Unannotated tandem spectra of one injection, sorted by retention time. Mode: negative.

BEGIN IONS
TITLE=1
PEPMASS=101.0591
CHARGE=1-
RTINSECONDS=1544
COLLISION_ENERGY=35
56.994 828
60.992 468
73.028 38
99.041 43
101.059 999
END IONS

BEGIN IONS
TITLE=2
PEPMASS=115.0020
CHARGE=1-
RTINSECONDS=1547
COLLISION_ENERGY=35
59.012 41
68.994 139
71.012 999
71.049 159
74.912 43
115.002 106
END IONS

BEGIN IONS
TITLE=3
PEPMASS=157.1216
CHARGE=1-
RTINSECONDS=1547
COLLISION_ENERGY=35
87.073 21
90.969 38
113.059 130
157.122 999
END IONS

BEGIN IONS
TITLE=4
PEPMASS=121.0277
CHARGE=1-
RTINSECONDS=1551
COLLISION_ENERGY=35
52.067 77
63.050 91
76.926 80
79.881 86
93.033 155
94.992 191
121.028 999
END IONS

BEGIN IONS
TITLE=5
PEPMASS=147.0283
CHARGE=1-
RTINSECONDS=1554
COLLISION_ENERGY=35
52.016 495
60.926 589
137.923 755
147.028 999
END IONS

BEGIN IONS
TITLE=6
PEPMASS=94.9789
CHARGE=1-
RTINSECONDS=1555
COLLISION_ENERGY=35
76.968 999
94.979 757
END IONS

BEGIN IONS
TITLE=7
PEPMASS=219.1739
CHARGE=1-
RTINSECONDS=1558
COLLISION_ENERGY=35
219.088 10
219.114 10
219.139 16
219.174 999
219.219 12
219.249 6
219.270 6
END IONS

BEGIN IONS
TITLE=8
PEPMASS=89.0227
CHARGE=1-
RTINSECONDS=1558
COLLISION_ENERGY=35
59.012 50
86.039 39
89.023 999
END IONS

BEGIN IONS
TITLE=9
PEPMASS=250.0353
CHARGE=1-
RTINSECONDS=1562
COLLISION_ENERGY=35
79.956 33
166.053 999
END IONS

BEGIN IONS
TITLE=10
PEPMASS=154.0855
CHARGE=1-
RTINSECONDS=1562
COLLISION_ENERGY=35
54.009 57
85.002 55
127.024 124
154.086 999
END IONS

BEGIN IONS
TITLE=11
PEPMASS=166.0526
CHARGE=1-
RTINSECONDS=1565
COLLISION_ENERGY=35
68.994 54
79.956 361
80.963 34
166.053 999
END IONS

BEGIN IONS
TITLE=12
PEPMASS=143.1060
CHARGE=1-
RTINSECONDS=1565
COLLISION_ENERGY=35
69.900 53
78.998 120
99.043 230
99.080 52
143.106 999
END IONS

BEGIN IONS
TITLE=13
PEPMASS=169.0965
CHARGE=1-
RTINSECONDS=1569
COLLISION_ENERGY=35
66.033 25
71.012 121
125.096 70
140.070 29
142.086 24
169.097 999
END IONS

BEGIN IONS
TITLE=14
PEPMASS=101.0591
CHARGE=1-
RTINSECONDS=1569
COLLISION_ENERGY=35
56.994 920
60.992 594
73.028 29
99.041 37
101.059 999
END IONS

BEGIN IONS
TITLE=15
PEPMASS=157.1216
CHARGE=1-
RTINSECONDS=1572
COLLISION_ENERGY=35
50.995 20
90.970 70
106.044 24
113.059 143
157.122 999
END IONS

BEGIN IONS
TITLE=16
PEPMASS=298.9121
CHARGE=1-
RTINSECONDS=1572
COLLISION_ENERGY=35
166.054 81
214.913 284
232.924 139
280.902 999
298.913 195
END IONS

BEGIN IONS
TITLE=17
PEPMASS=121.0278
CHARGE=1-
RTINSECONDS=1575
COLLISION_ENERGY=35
79.956 78
93.033 167
94.991 202
115.016 66
121.028 999
END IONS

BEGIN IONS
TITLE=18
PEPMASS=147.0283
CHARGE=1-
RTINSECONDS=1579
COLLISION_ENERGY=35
51.081 638
59.012 686
60.043 660
135.049 842
147.028 999
END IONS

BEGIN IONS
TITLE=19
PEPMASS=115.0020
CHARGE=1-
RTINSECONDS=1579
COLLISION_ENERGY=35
57.927 41
68.994 134
71.012 999
71.048 103
115.002 80
END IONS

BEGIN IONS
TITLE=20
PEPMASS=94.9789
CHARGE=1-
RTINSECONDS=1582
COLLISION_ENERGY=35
76.968 999
94.979 866
END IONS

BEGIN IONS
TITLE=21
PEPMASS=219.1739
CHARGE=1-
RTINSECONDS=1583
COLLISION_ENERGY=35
219.082 11
219.115 6
219.174 999
219.210 10
219.253 9
END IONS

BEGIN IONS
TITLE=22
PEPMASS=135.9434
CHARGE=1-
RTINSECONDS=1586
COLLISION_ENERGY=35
109.940 999
135.943 590
END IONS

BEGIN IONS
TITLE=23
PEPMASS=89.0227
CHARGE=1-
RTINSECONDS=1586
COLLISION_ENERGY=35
61.310 32
66.245 39
66.656 35
68.852 41
73.010 67
85.489 36
86.840 37
89.023 999
END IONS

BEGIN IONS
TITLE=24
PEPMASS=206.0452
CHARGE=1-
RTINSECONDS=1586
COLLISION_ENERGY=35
79.956 72
166.053 999
END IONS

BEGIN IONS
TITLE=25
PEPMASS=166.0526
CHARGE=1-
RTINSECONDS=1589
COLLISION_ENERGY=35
68.994 55
79.956 378
80.964 30
122.966 13
166.053 999
END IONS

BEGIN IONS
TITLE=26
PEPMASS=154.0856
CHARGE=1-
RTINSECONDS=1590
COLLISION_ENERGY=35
72.915 66
127.025 170
127.074 100
142.092 78
154.086 999
END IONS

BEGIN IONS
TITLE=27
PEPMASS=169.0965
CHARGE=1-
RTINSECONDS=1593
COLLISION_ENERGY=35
55.011 16
71.012 55
76.089 19
81.951 20
125.096 33
169.096 999
END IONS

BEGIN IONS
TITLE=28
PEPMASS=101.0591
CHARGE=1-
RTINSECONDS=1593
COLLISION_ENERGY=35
56.994 999
60.992 568
73.028 42
99.041 39
101.059 961
END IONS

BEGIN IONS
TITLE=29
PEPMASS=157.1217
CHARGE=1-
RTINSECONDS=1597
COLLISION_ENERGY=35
90.970 69
113.059 139
157.122 999
END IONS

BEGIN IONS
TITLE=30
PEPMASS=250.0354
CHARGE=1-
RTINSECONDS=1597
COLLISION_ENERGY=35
166.053 999
END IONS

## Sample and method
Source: Mus musculus
MS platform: Thermo Q Exactive Orbitrap
Time: embryonic day 15
Health: normal pregnancy (euglycemic)
Treatment: 13C-glucose infusion of dam for 3 hours
Genotype: wild type dam
Material: fetal brain
Dataset: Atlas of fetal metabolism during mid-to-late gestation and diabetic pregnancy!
